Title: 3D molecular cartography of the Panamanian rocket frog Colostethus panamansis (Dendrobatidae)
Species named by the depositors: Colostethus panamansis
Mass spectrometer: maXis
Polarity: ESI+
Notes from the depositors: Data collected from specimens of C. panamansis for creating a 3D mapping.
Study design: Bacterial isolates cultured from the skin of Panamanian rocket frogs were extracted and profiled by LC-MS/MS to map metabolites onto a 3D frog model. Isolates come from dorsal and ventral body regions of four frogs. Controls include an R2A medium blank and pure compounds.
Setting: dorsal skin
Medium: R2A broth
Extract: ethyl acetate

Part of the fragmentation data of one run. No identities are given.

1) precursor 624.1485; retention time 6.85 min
477.9887 44
540.0066 113
622.0290 999

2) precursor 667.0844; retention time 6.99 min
540.0125 106
545.3920 40
622.0294 999
623.0355 143

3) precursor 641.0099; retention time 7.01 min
140.0619 371
282.0209 361
518.0287 417
536.7385 361
558.0299 402
582.0232 472
602.0258 979
602.0470 999

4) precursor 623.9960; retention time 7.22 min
539.9733 62
540.0668 48
622.0027 953
622.0971 999

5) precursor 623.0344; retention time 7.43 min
269.9363 50
287.9479 60
289.9431 57
290.9263 52
291.9393 54
309.9525 47
329.9577 54
331.9532 125
333.9490 39
351.9621 76
353.9539 54
373.9620 42
393.9707 232
395.9664 55
413.9767 146
415.9731 143
455.9878 179
457.9852 65
475.9927 218
477.9898 402
478.9888 40
540.0060 918
541.0070 120
558.0159 348
559.0220 38
623.0325 999

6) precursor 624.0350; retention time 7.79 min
539.9921 106
622.0128 999

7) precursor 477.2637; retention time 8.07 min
96.9966 71
112.0382 72
115.0394 78
134.0487 98
145.1041 73
151.0734 65
159.0707 63
168.0714 78
179.0653 81
209.1169 75
213.9632 74
223.0054 77
232.9858 79
238.9952 65
249.0721 71
249.0932 66
254.8906 80
258.1347 90
262.9109 68
269.1176 99
273.0862 115
277.1845 72
279.0852 93
292.1306 62
294.1677 365
321.2065 60
352.3686 82
375.0790 82
386.0145 74
387.9085 90
430.1819 101
432.2029 999
433.2007 184
434.1907 60
459.1439 70
477.2638 639

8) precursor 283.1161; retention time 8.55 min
105.0693 41
109.1044 46
112.0439 35
116.0566 37
119.0874 37
129.0695 42
133.0292 40
139.0725 67
143.0754 39
144.0743 38
152.9823 45
174.9757 38
180.9745 37
181.0537 43
184.0750 38
187.1148 38
187.9552 44
193.0877 38
201.1194 49
207.0981 51
213.0112 39
213.8540 48
219.0529 42
223.1002 38
231.1132 37
241.0705 43
244.9807 39
245.0307 43
247.0665 41
253.9330 41
254.8916 53
263.8969 36
265.1415 255
281.1219 57
281.1433 102
283.1149 999

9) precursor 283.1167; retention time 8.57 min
99.0430 105
107.0501 130
108.0440 100
111.0824 165
123.0792 143
129.0711 116
131.0069 120
133.0612 284
140.0044 121
147.9869 89
151.0767 121
155.0342 151
165.0860 119
166.9760 126
185.1185 86
189.0922 99
189.1627 112
191.1031 124
196.0709 112
196.9769 93
205.1966 90
210.1188 105
216.0539 86
222.1905 115
242.0903 106
247.1272 169
256.9692 85
257.0027 98
258.9712 94
263.9015 163
264.1843 85
265.1450 999
266.1451 96
267.1208 85
281.1365 672
283.1133 572

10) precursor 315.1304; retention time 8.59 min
105.0331 806
121.1050 74
122.1052 71
131.0822 71
137.0973 100
149.0589 999
150.0606 181
158.0697 70
165.0717 110
168.0548 66
178.0853 66
179.0810 107
180.0244 73
181.0608 76
191.0900 91
193.1059 83
199.0858 81
201.8781 75
203.0764 76
207.0776 76
210.0655 66
211.0719 260
212.0708 136
218.0538 68
219.0777 203
223.1251 68
225.0675 67
231.0854 85
232.0829 70
235.0698 152
237.0958 153
247.0719 145
251.0948 80
259.1201 197
272.0898 83
315.1293 120

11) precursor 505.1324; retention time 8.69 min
109.0620 61
140.0785 55
147.0797 56
153.0513 59
157.0233 44
162.0168 47
181.0267 66
181.0607 47
191.1198 41
193.1630 72
211.1527 49
223.0611 41
225.1198 75
235.1075 43
241.0597 46
244.0485 48
255.1265 76
257.1352 41
259.0501 47
263.0863 46
271.1175 46
271.1470 47
273.0798 53
275.0403 43
279.1678 43
279.1898 50
281.1859 47
283.0916 49
323.0456 50
326.0988 47
330.9395 48
341.1896 59
371.0151 44
385.1453 53
460.1625 42
505.1316 999

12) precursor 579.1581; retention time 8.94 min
226.0266 43
245.0715 44
267.1558 811
268.1559 79
297.1420 48
299.1480 83
301.0730 999
302.0706 127
303.0736 52
337.1035 279
338.1077 46
